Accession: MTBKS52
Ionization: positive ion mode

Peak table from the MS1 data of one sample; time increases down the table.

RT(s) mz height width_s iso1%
1044 644.604 4.8e1 6 -
1044 684.204 4.5e1 10 70
1044 704.709 2.8e1 5 -
1044 577.561 2.5e1 4 -
1044 705.702 1.6e1 5 -
1044 658.629 3.8e1 14 -
1044 609.623 3.0e1 5 -
1044 637.649 2.7e1 4 -
1044 684.640 2.4e1 7 54
1044 147.937 1.6e1 13 -
1044 728.700 1.5e1 2 -
1044 518.459 1.4e1 2 -
1044 468.461 1.4e1 8 -
1045 524.518 3.5e1 17 -
1045 635.642 3.2e1 10 -
1045 600.545 2.9e1 6 -
1045 700.214 2.7e1 8 -
1045 558.499 2.6e1 6 -
1045 326.883 2.3e1 4 -
1045 508.929 2.1e1 8 -
1045 741.880 1.8e1 5 -
1045 584.498 1.8e1 4 -
1045 462.851 1.5e1 4 -
1045 624.650 4.4e1 6 -
1045 630.592 4.0e1 9 -
1045 442.300 3.4e1 4 -
1045 621.614 3.3e1 17 -
1045 182.193 3.2e1 15 -
1045 666.681 3.2e1 5 -
1045 706.724 2.5e1 5 -
1045 687.218 1.7e1 8 -
1045 691.690 1.6e1 4 -
1045 257.138 1.5e1 3 -
1045 717.704 1.4e1 7 -
1046 638.669 3.8e1 5 -
1046 498.900 3.5e1 7 -
1046 577.551 2.7e1 3 -
1046 642.597 2.5e1 5 52
1046 700.678 2.5e1 8 -
1046 575.411 1.8e1 3 -
1046 607.591 4.2e1 6 -
1046 576.545 3.9e1 5 -
1046 679.691 1.9e1 7 -
1046 112.087 1.2e1 3 -
1047 660.651 5.1e1 10 -
1047 565.562 2.9e1 5 -
1047 512.511 2.6e1 4 -
1047 352.357 2.0e1 3 -
1047 703.703 1.7e1 3 -
1047 515.341 1.6e1 3 -
1047 909.781 1.3e1 7 -
1047 141.960 1.1e1 5 -
1047 540.546 4.7e1 10 -
1047 550.540 4.7e1 6 -
1047 623.444 4.6e1 5 -
1047 688.677 3.0e1 5 -
1047 614.570 2.9e1 7 -
1047 617.584 2.2e1 12 -
1047 659.626 2.2e1 5 -
1047 514.545 1.6e1 10 -
1048 588.555 4.3e1 8 -
1048 579.571 2.9e1 7 -
1048 569.582 2.7e1 4 -
1048 520.481 2.7e1 7 -
1048 673.887 2.7e1 12 -
1048 537.516 2.6e1 7 -
1048 631.600 2.6e1 5 -
1048 586.534 2.5e1 5 -
1048 549.523 2.2e1 3 -
1048 705.834 1.7e1 4 -
1048 584.612 1.6e1 3 -
1048 229.139 3.6e1 4 -
1048 591.563 3.2e1 7 -
1048 684.658 2.2e1 4 -
1048 547.501 2.0e1 10 -
1049 690.681 4.1e1 5 -
1049 574.532 3.7e1 12 -
1049 583.591 2.5e1 5 -
1049 668.603 2.2e1 7 -
1049 699.224 1.8e1 4 -
1049 595.603 3.9e1 10 -
1049 534.506 3.1e1 6 -
1049 612.643 2.8e1 4 -
1049 670.626 2.4e1 3 -
1049 355.288 2.3e1 6 -
1049 508.487 2.2e1 6 -
1049 796.768 1.7e1 5 -
1049 480.443 1.7e1 4 -
1049 186.153 1.7e1 4 -
1049 699.658 1.5e1 5 -
1049 170.098 1.3e1 10 -
1049 722.444 1.1e1 4 -
1050 567.573 2.7e1 6 -
1050 718.715 2.2e1 6 -
1050 678.695 3.5e1 23 -
1050 537.907 2.9e1 5 -
1050 569.592 2.0e1 6 -
1050 554.435 1.7e1 4 -
1050 654.699 1.3e1 5 -
1050 837.529 1.1e1 5 -
1051 635.633 3.9e1 6 -
1051 469.921 3.7e1 5 -
1051 553.555 2.6e1 5 -
1051 626.660 2.6e1 5 -
1051 802.783 2.5e1 3 -
1051 146.985 2.5e1 3 -
1051 708.750 1.5e1 5 -
1051 579.552 3.7e1 7 -
1051 656.614 3.2e1 5 -
1051 702.705 2.7e1 8 -
1051 629.586 1.8e1 7 -
1051 509.487 1.6e1 8 -
1051 517.456 1.3e1 4 -
1052 526.531 4.5e1 10 -
1052 1022.655 4.3e1 5 -
1052 664.673 3.9e1 8 -
1052 652.663 3.9e1 6 -
1052 605.574 3.1e1 5 -
1052 665.674 2.7e1 9 -
1052 698.657 2.5e1 5 -
1052 677.680 2.3e1 13 -
1052 645.630 2.3e1 4 -
1052 518.472 1.7e1 7 -
1052 698.221 1.5e1 4 -
1052 362.925 4.5e1 7 -
1052 401.940 3.6e1 11 -
1052 637.656 3.6e1 6 -
1052 304.978 3.6e1 8 -
1052 560.521 3.3e1 9 -
1052 217.107 3.0e1 10 -
1052 549.509 2.8e1 4 -
1052 427.309 2.3e1 5 -
1052 705.826 1.9e1 4 -
1053 548.519 4.7e1 28 -
1053 554.562 4.6e1 18 -
1053 538.529 4.4e1 4 -
1053 621.622 3.5e1 6 -
1053 607.586 3.3e1 5 -
1053 692.709 3.1e1 8 -
1053 637.645 2.9e1 7 -
1053 614.557 2.6e1 8 -
1053 583.607 2.5e1 4 -
1053 523.500 2.0e1 7 -
1053 601.558 2.0e1 4 -
1053 585.508 1.8e1 4 -
1053 171.153 1.2e1 4 -
1053 540.553 3.9e1 9 -
1053 546.490 3.2e1 9 -
1053 581.592 2.9e1 5 -
1053 399.311 2.8e1 6 -
1053 611.638 2.7e1 9 -
1053 651.668 2.7e1 9 -
1053 659.639 2.2e1 6 -
1053 544.485 1.9e1 4 -
1054 646.635 4.9e1 6 50
1054 568.582 4.4e1 5 -
1054 186.153 2.5e1 6 -
1054 570.597 2.1e1 6 -
1054 575.441 1.9e1 4 -
1054 102.092 1.6e1 5 -
1054 536.516 4.3e1 12 -
1054 588.541 3.1e1 4 -
1054 563.532 2.4e1 7 -
1054 498.505 2.2e1 5 -
1054 532.475 1.6e1 3 -
1055 539.542 2.2e1 5 -
1055 603.566 2.0e1 3 -
1055 643.595 1.8e1 7 -
1055 501.857 1.2e1 4 -
1055 650.661 4.8e1 13 -
1055 522.502 3.3e1 5 -
1055 607.597 3.2e1 3 -
1055 605.590 2.7e1 7 -
1055 508.480 2.3e1 7 -
1056 229.142 3.8e1 9 -
1056 611.632 2.7e1 14 -
1056 112.090 2.2e1 10 -
1056 520.482 2.1e1 4 -
1056 259.151 2.1e1 3 -
1056 569.581 2.0e1 4 -
1056 626.670 1.9e1 4 -
1056 129.990 4.5e1 12 -
1056 102.131 3.6e1 3 -
1056 663.661 2.5e1 5 -
1056 677.694 2.2e1 7 -
1056 714.705 1.5e1 5 -
1057 530.842 3.7e1 12 -
1057 823.529 3.2e1 6 -
1057 553.549 2.9e1 6 -
1057 686.672 2.3e1 3 -
1057 561.503 1.9e1 3 -
1057 670.622 1.8e1 6 -
1057 558.518 1.6e1 5 -
1057 796.772 1.4e1 4 -
1057 413.268 4.2e1 5 -
1057 576.553 3.9e1 4 -
1057 616.570 3.3e1 3 -
1057 421.338 2.3e1 8 -
1057 1113.746 1.8e1 6 -
1057 592.818 1.4e1 3 -
1058 658.643 3.2e1 4 -
1058 619.603 2.7e1 3 -
1058 705.840 2.6e1 4 -
1058 787.833 1.7e1 10 -
1058 447.906 1.6e1 5 -
1058 674.665 3.6e1 8 -
1058 703.870 2.6e1 11 -
1058 326.875 2.5e1 6 -
1058 546.502 2.4e1 3 -
1058 909.777 2.3e1 4 -
1059 273.171 4.8e1 3 -
1059 718.719 1.9e1 4 -
1059 1550.648 1.8e1 4 -
1059 596.600 4.8e1 5 -
1059 592.577 4.7e1 5 -
1059 647.627 3.5e1 29 -
1059 1382.751 3.2e1 8 -
1059 909.792 3.2e1 6 -
1059 871.769 1.7e1 4 -
1060 938.767 4.9e1 12 -
1060 1221.753 3.8e1 7 -
1060 1074.753 3.5e1 6 -
1060 1179.786 2.0e1 3 -
1060 740.846 1.5e1 5 -
1060 1314.760 4.0e1 5 -
1060 1013.842 3.8e1 4 -
1060 1414.699 2.5e1 7 -
1060 586.531 2.5e1 11 -
1060 1450.727 2.2e1 8 -
1060 1126.761 2.2e1 5 -
1060 1285.785 2.2e1 5 -
1060 1007.757 1.9e1 3 -
1060 644.916 1.9e1 5 -
1060 673.646 1.7e1 5 -
1061 1142.741 3.9e1 8 -
1061 595.600 3.5e1 10 -
1061 1278.720 3.1e1 8 -
1061 977.797 2.4e1 4 -
1061 633.624 2.1e1 7 -
1061 954.776 1.5e1 8 -
1061 624.636 3.8e1 6 -
1061 462.857 2.2e1 6 -
1061 990.788 1.8e1 5 -
1061 197.978 1.6e1 3 -
1062 1178.773 4.5e1 6 -
1062 870.779 4.5e1 6 -
1062 568.581 4.2e1 2 -
1062 1013.819 4.1e1 8 -
1062 1217.808 3.0e1 3 -
1062 534.502 2.9e1 6 -
1062 975.812 2.9e1 7 -
1062 637.658 2.5e1 4 -
1062 670.628 2.3e1 6 -
1062 668.614 1.7e1 5 -
1062 1120.818 1.6e1 4 -
1062 1398.699 1.5e1 4 -
1062 945.846 4.8e1 8 -
1062 635.880 3.0e1 7 -
1062 1008.790 2.2e1 4 -
1062 1279.709 1.6e1 3 -
1062 1007.776 1.6e1 3 -
1062 908.838 1.5e1 5 -
1063 676.671 4.1e1 13 -
1063 1081.823 3.3e1 9 -
1063 977.776 3.1e1 5 -
1063 688.677 3.1e1 15 -
1063 651.659 2.9e1 9 -
1063 841.799 2.8e1 12 -
1063 706.721 2.0e1 3 -
1063 555.565 2.0e1 5 -
1063 549.517 1.9e1 5 -
1063 1043.800 1.8e1 6 -
1063 590.563 4.8e1 17 -
1063 576.550 4.3e1 8 55
1063 635.636 3.8e1 6 -
1063 651.493 2.1e1 5 -
1064 616.580 4.1e1 8 -
1064 536.526 3.1e1 8 -
1064 623.637 3.0e1 6 -
1064 522.503 3.0e1 5 -
1064 642.599 2.8e1 2 -
1064 609.615 2.7e1 4 -
1064 635.623 2.6e1 4 -
1064 563.547 2.4e1 8 -
1064 338.342 2.4e1 4 -
1064 1285.763 2.4e1 5 -
1064 498.493 1.6e1 4 -
1064 1693.676 1.4e1 4 -
1064 1006.756 4.7e1 9 -
1064 638.650 3.8e1 6 -
1064 540.554 3.4e1 5 -
1064 546.494 2.4e1 3 -
1064 1038.699 2.1e1 6 -
1064 547.502 1.9e1 4 -
1064 587.518 1.9e1 6 -
1065 564.549 4.7e1 10 -
1065 596.614 4.7e1 6 -
1065 229.141 3.1e1 6 -
1065 569.584 2.2e1 6 -
1065 615.551 2.0e1 5 -
1065 716.705 1.9e1 7 -
1065 1111.802 1.8e1 4 -
1065 1174.688 1.7e1 5 -
1065 923.035 1.5e1 3 -
1065 511.503 1.5e1 5 -
1065 662.661 4.5e1 6 -
1065 630.589 4.0e1 15 -
1065 678.685 3.3e1 7 -
1065 273.173 3.1e1 3 -
1065 526.534 3.1e1 7 -
1065 1222.783 2.8e1 3 -
1065 532.481 2.2e1 4 -
1065 603.563 2.2e1 5 -
1065 537.518 2.1e1 3 -
1065 431.919 2.0e1 6 -
1065 506.473 2.0e1 6 -
1065 719.847 1.7e1 3 -
1065 482.476 1.6e1 3 -
1065 518.470 1.6e1 4 -
1066 536.518 3.5e1 6 -
1066 672.642 3.5e1 11 -
1066 619.603 3.0e1 4 -
1067 660.644 4.8e1 13 -
1067 129.988 4.7e1 10 -
1067 674.671 4.6e1 3 -
1067 574.537 3.5e1 8 -
1067 510.504 3.2e1 9 -
1067 621.626 2.9e1 11 -
1067 304.975 2.7e1 5 -
1067 692.709 2.5e1 8 -
1067 326.880 2.5e1 6 -
1067 512.523 2.3e1 5 -
1067 562.534 4.4e1 9 -
1067 588.553 3.7e1 8 -
1067 607.598 3.1e1 6 -
1067 215.129 2.7e1 4 -
1067 575.535 2.2e1 7 -
1068 520.485 2.6e1 6 -
1068 625.648 2.2e1 9 -
1068 659.643 1.6e1 8 -
1070 178.994 4.4e1 4 -
1070 508.715 3.3e1 2 -
1070 108.963 2.5e1 5 -
1071 244.888 5.0e1 3 -
1071 139.471 2.4e1 5 -
1071 109.020 1.7e1 3 -
1072 129.957 1.7e1 4 -
1072 426.762 3.1e1 4 -
1072 166.989 2.4e1 3 -
1072 224.996 2.0e1 5 -
1073 458.733 3.8e1 5 -
1073 259.894 4.7e1 5 -
1073 429.740 3.6e1 4 -
1073 525.687 3.1e1 4 -
1073 575.647 1.6e1 5 -
1074 286.887 4.1e1 4 -
1074 370.830 3.8e1 4 -
1074 394.758 2.7e1 4 -
1074 133.932 2.3e1 4 -
1074 421.778 2.6e1 4 -
1074 375.790 1.9e1 4 -
1074 528.679 1.1e1 5 -
1075 112.957 3.8e1 7 -
1075 300.901 2.8e1 8 -
1075 320.872 2.2e1 3 -
1075 102.013 9.1e0 11 -
1075 299.898 3.7e1 5 -
1075 167.985 1.4e1 5 -
1075 321.893 1.3e1 5 -
1076 145.936 4.6e1 10 -
1076 453.781 3.5e1 5 -
1076 420.788 3.3e1 5 -
1076 143.965 3.1e1 4 -
1076 301.896 1.7e1 5 -
1076 148.473 1.0e1 2 -
1076 408.786 3.1e1 4 -
1076 117.938 2.8e1 6 -
1076 183.990 2.1e1 4 -
1076 178.995 1.2e1 3 -
1077 110.520 3.5e1 11 -
1077 153.004 1.9e1 4 -
1077 201.008 1.7e1 3 -
1077 414.750 3.8e1 5 -
1077 126.970 3.4e1 4 -
1077 199.988 2.8e1 5 -
1077 187.961 2.3e1 4 -
1078 186.420 1.1e1 3 -
1078 112.960 5.1e1 26 -
1078 305.871 4.8e1 9 -
1078 194.926 1.0e1 4 -
1079 455.764 2.5e1 6 -
1079 607.657 1.6e1 5 -
1079 129.960 1.4e1 4 -
1079 109.023 1.8e1 6 -
1079 502.743 1.5e1 6 -
1079 136.465 1.2e1 4 -
1080 385.824 5.1e1 11 -
1080 115.967 4.1e1 8 -
1080 126.958 1.6e1 3 -
1080 195.920 1.1e1 8 -
